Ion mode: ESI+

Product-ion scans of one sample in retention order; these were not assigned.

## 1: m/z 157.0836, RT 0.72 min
     Mass        RA
 157.0846       100
 106.9891        13
 125.0025        11
 152.9873         7
  83.0091         5
 133.9687         4
  88.9801         4
 113.9863         4
 135.0284         4

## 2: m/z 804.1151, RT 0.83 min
     Mass        RA
 183.0993       100
 644.0049        19
 184.0999        15
 181.0847        11
 644.5077         9
 246.9539         7
 800.9034         7
 481.0121         6
 407.1073         6
 645.0164         6
 369.1343         5
 526.9338         5
 574.3893         5
 597.9421         5
 604.8859         5
 663.5681         5
 337.9684         5
 590.7330         5
 644.3900         5
 501.9495         5
 622.0305         5
 298.2381         5

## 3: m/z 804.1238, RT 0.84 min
     Mass        RA
 183.1007       100
 644.0027        17
 184.1016        12
 185.0370         7
 666.9879         6
 183.0590         5
 645.0144         5
 185.0852         5
 363.0177         5
 113.0198         4
 525.3573         4
 181.0865         4
 330.8490         4
 182.0859         4
 358.0367         4
 581.9132         4
 643.9016         4
 638.6222         4
 249.0688         3
 262.9974         3
 660.4350         3
 252.9072         3

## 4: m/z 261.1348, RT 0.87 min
     Mass        RA
 244.1635       100
 143.1054        97
 217.0512        86
 141.0890        83
 218.0926        83
 180.0963        75
 171.0853        72
 219.1759        69
 237.0338        53
 177.1309        44
 226.9701        44

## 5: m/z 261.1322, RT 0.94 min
     Mass        RA
 261.1329       100
 130.0422        13
 230.9290         9
  86.0969         8
 189.0428         8
 201.0391         8
 154.9411         7
 219.0136         7
 196.9160         5
 254.9689         5
  84.0510         5

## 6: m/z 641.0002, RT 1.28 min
     Mass        RA
 640.9979       100
 519.9720        60
 391.4272        51
 272.1492        49
 273.9828        47
 317.0522        37
 542.0049        36
 446.9186        32
 518.0103        32
 181.9697        31
 511.1375        31
 513.9745        31
 418.9397        29
 357.1155        28
 456.0192        28
 460.8841        28
 603.0252        28
 539.6061        27
 315.9486        26
 481.1507        26
 223.0697        24
 383.1263        24

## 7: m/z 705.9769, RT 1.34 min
     Mass        RA
 644.0106       100
 645.0165        20
 705.9745        10
 257.0787         6
 156.9789         6
 641.0070         6
 458.0964         6
 556.0814         5
 592.4631         5
 657.9799         5
 571.9348         4
 192.8864         4
 605.0135         4
 646.0131         4
 284.8927         4
 486.0689         4
 571.8802         4
 352.9878         4
 643.8633         4
 127.9875         3
  82.9479         3
 369.3468         3

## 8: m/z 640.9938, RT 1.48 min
     Mass        RA
 602.0259       100
 366.0435        79
 275.0566        76
 341.9661        71
 398.9532        68
 156.9741        63
 564.9030        63
 269.9886        61
 597.1777        61
 438.8637        58
 503.0071        55
 201.9627        50
 335.8817        50
 414.9553        50
 451.4390        50
 516.8494        50
 636.8755        47
 207.0176        45
 501.1641        45
 383.1276        42
 502.5292        42
 604.1888        42

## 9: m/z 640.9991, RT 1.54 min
     Mass        RA
 602.0289       100
 482.5319        33
 454.0410        32
 411.0201        28
 515.9432        23
 568.0858        22
 430.0140        21
 479.0493        21
 425.9947        20
 481.0145        19
 532.4034        19
 343.0637        18
 526.9328        18
 639.1516        18
 330.0648        17
 540.9885        17
 302.1088        16
 394.8232        16
 488.4053        16
 460.9424        15
 482.9938        15
 475.0067        14

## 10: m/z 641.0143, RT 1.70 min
     Mass        RA
 602.0083       100
 423.7266        70
 586.5314        68
 498.0217        64
 335.0602        57
 162.0640        55
 599.4503        55
 375.9235        53
 275.0521        51
 491.5765        51
 507.0397        49
 204.9702        47
 260.9415        47
 609.5563        47
 223.0092        45
 490.9140        43
 419.1523        40
 485.1761        40
 580.9825        38
 499.5956        36
 595.0792        36
 639.0815        36

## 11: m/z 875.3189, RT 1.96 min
     Mass        RA
 501.1540       100
 502.1537        18
 535.1185        15
 397.1461        14
 185.0891        13
 416.3405        12
 712.1098        10
 197.0748         9
 552.0791         9
 597.2209         9
 235.0953         9
 663.0777         9
 804.5383         9
 184.0767         8
 345.0672         8
 774.2379         8
 529.3271         8
 370.9534         8
 398.1652         8
 503.1493         8
 398.1414         7
 626.1224         7

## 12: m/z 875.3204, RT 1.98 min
     Mass        RA
 501.1581       100
 502.1603        26
 397.1538        19
 503.1647        10
 636.3679         5
 416.9945         5
 371.0090         5
 747.7886         5
 455.9911         4
 308.0065         4
 521.5369         4
 622.0361         4
 139.0361         4
 369.9848         4
 553.5285         4
 250.0120         3
 784.1758         3
 405.4453         3
 434.9567         3
 519.0574         3
 580.1133         3
 607.1515         3

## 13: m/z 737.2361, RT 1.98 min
     Mass        RA
 498.1490       100
 517.1224        18
 498.6931        16
 185.0804        14
 423.1499        14
 498.1945        12
 257.9691        12
 182.9973        12
 301.1154        11
 332.8661        11
 270.0803        11
 351.1051        10
 499.1526        10
 499.7034        10
 501.1621        10
 291.0822         8
 331.0782         8
 263.0807         8
 342.0324         8
 369.0861         8
 381.0602         8
 410.9344         8

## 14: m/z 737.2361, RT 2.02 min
     Mass        RA
 498.1489       100
 185.0786        15
 517.1202        15
 499.1538        12
 385.0905        11
 351.1041        10
 340.0899         9
 219.0136         9
 303.9456         9
 498.6538         9
 133.0529         8
 432.1275         8
 462.0640         8
 237.0294         7
 181.0535         7
 648.7502         7
 229.0691         7
 256.0596         7
 257.0993         7
 453.1400         6
 397.1058         6
 505.2701         6

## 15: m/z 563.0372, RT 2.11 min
     Mass        RA
 293.0128       100
 205.0452        12
 467.7016        12
 553.5313        11
 440.7566        11
 298.0199        10
 348.9895        10
 105.0338         9
 407.0775         9
 427.9749         9
 252.0332         8
 369.9936         8
 372.1295         8
 408.9597         8
 511.9272         8
 177.0027         7
 227.0897         7
 295.0087         7
 308.9798         6
 503.5475         6
 273.0265         6
 363.0113         6

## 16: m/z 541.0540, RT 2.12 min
     Mass        RA
 271.0322       100
 156.0106        39
 359.1418        14
 344.9799        10
 157.0216         9
 348.0815         9
 496.6860         8
 108.0475         8
 339.1294         8
 213.0409         8
 317.1096         8
 188.0678         7
 273.0111         7
 504.5397         7
 386.9986         7
 272.0582         7
  89.0584         6
 261.0629         6
 281.1371         6
 330.9559         6
 417.1083         6
 472.1718         6

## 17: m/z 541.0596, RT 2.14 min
     Mass        RA
 271.0321       100
 156.0099        73
 272.0371        19
 273.0304         9
 416.1623         7
 269.1494         6
 199.0516         6
 475.9994         6
 270.1270         5
 495.0807         5
 253.9928         5
 353.9222         5
 355.0281         5
 448.0741         5
 291.0868         5
 527.7123         5
 158.0048         5
 435.0480         5
 116.0262         5
 273.1467         5
 323.1127         5
 325.1531         5

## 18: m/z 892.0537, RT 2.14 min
     Mass        RA
 622.0291       100
 271.0313        56
 623.0342        27
 156.0111        13
 273.0253         8
 455.9915         7
 540.0082         6
 624.0297         6
 212.9075         5
 158.0054         5
 272.0354         5
 820.7200         4
 272.0634         4
 351.0160         4
 271.0812         4
 559.0236         4
 477.9836         4
 413.1139         4
 177.9817         3
 269.1201         3
 315.9870         3
 458.9129         3

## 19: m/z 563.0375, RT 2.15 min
     Mass        RA
 293.0143       100
 294.0172        15
 295.0103        13
 311.0293         5
 271.0540         5
 271.0277         4
 406.1991         3
 425.5208         3
 499.4388         3
 473.0007         3
 361.0199         2
 466.0878         2
 411.0291         2
 561.1786         2
 278.9874         2
 295.1196         2
 386.1767         2
 553.1068         2
 251.1221         2
 293.7774         2
 278.0977         2

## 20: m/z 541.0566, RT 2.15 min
     Mass        RA
 271.0326       100
 156.0106        50
 272.0362        15
 151.0355         8
 247.0278         6
 213.0480         6
 395.0690         6
 283.1668         5
 324.1710         5
 269.1342         5
 121.0648         5
 472.0226         5
 345.0123         5
 263.0894         5
 274.0162         5
 346.9972         4
 209.1106         4
 455.0269         4
 474.7584         4
 177.9706         4
 273.0264         4
 338.9584         4

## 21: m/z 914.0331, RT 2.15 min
     Mass        RA
 293.0144       100
 295.0047        33
 644.0131        24
 294.0121        17
 512.0006        11
 603.8241        10
 614.9496        10
 782.9884         9
 410.2005         9
 524.9255         9
 695.2007         8
 343.9689         8
 492.8984         8
 758.9851         8
 773.9525         8
 569.0819         7
 646.1153         7
 872.4905         7
 221.1206         7
 291.0845         7
 456.0489         7
 676.9167         7

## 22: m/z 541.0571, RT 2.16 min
     Mass        RA
 271.0320       100
 156.0109        29
 272.0327        17
 273.0261        10
 157.0142         5
 158.0049         4
 108.0435         3
  92.0502         3
  82.9451         3
 342.0744         3
 441.0204         3
 379.1123         3
 470.5367         3
 538.1395         3
 204.0725         2
 272.1397         2
 275.1341         2
 530.8878         2
 270.9709         2
 301.0312         2
 370.2265         2
 279.0426         2

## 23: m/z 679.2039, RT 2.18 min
     Mass        RA
 409.1818       100
 410.1833        30
 271.0331        14
 578.9986         8
 411.1949         8
 516.1672         7
 635.3464         7
 397.1326         6
 500.1206         6
 389.0149         5
 159.1137         5
 634.9740         5
 568.8518         5
 596.5963         5
 363.0199         5
 516.9910         4
 345.0048         4
 407.1527         4
 406.1742         4
 485.0163         4
 433.0743         4
 397.1692         4

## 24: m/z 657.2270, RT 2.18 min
     Mass        RA
 271.0292       100
 156.0128        28
 207.1379        20
 273.0327        15
 272.0255        13
 290.0116        10
 348.0938        10
 622.0238         9
 385.2216         7
 385.1840         7
 479.0771         6
 274.0376         6
 309.1118         6
 377.3989         6
 395.9817         6
 420.9612         6
 438.9308         6
 266.1705         5
 363.0043         5
 385.0331         5
 419.9055         5
 566.0479         5

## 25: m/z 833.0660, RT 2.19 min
     Mass        RA
 293.0125       100
 311.0260        13
 295.0123        10
 564.0401         9
 294.0229         8
 563.0413         8
 628.4639         5
 484.0926         5
 207.9104         4
 495.0909         4
 359.0642         3
 518.4758         3
 281.1668         3
 292.9262         3
 387.7410         3
 464.8490         3
 363.0220         3
 539.0539         3
 729.9936         3
 285.0310         3
 672.4583         3
 813.1633         3

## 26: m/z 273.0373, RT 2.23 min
     Mass        RA
 156.0117       100
 157.0122        51
 271.0325        24
 158.0116        24
 108.0434        22
 109.0450        18
 118.0239        10
 204.0456         4
 195.9829         4
 213.0891         4
 174.9700         4
  82.0279         4
 117.0321         3
 125.0362         3
 134.9603         3
 180.9947         3
 229.1524         3
 233.0675         3
  80.0508         3
 138.0651         3
 116.0294         3
 155.0272         3

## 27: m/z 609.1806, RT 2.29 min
     Mass        RA
 609.1816       100
 606.2202        21
 354.9451        12
 474.0701        11
 542.4109        11
 205.0452        11
 279.0361        10
 545.0819         9
 266.9918         9
 391.0609         9
 301.1015         9
 372.1052         8
 468.8440         8
 581.5910         8
 566.1022         8
 167.0316         7
 487.0528         7
 402.0255         7
 590.2649         7
 181.0471         7
 189.9229         7
 330.7768         7

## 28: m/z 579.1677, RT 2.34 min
     Mass        RA
 579.1706       100
 242.0040         9
 298.9867         9
 361.8423         9
 268.0774         8
 513.3776         8
 514.0981         8
 560.2979         8
 250.9994         8
 359.9495         8
 449.1402         8
 451.1238         7
 382.0761         7
 454.0761         7
 181.0603         7
 477.5214         7
 488.0843         7
 514.2426         7
 539.8699         7
 190.0800         6
 322.1431         6
 393.1921         6

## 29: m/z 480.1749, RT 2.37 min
     Mass        RA
 480.1771       100
 250.0806        72
 115.0379        38
 133.0501        33
 251.0735        24
 185.0440        23
 193.0581        19
 149.0976        17
 259.0800        17
 367.1033        17
 414.1548        15
 250.1228        14
 241.0741        12
 295.0899        11
 387.1681        11
 316.1085        11
 376.1211        11
 184.0504        10
 278.0585        10
 179.0704        10
 270.9315        10
 161.9996         9

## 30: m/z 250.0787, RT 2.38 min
     Mass        RA
 193.0626       100
 250.0770        66
 107.0472        46
 194.0428        29
  98.9745        26
 219.0208        25
 185.0413        21
 194.0651        17
 133.0601        16
  85.0270        15
 177.0087        15
 128.9874        13
 201.0090        12
 140.9905        11
 182.9960        11
 237.0288        11
 205.0583        11
 158.9902        10
 160.0510        10
 184.0485        10
 239.0609        10
 227.1935         9
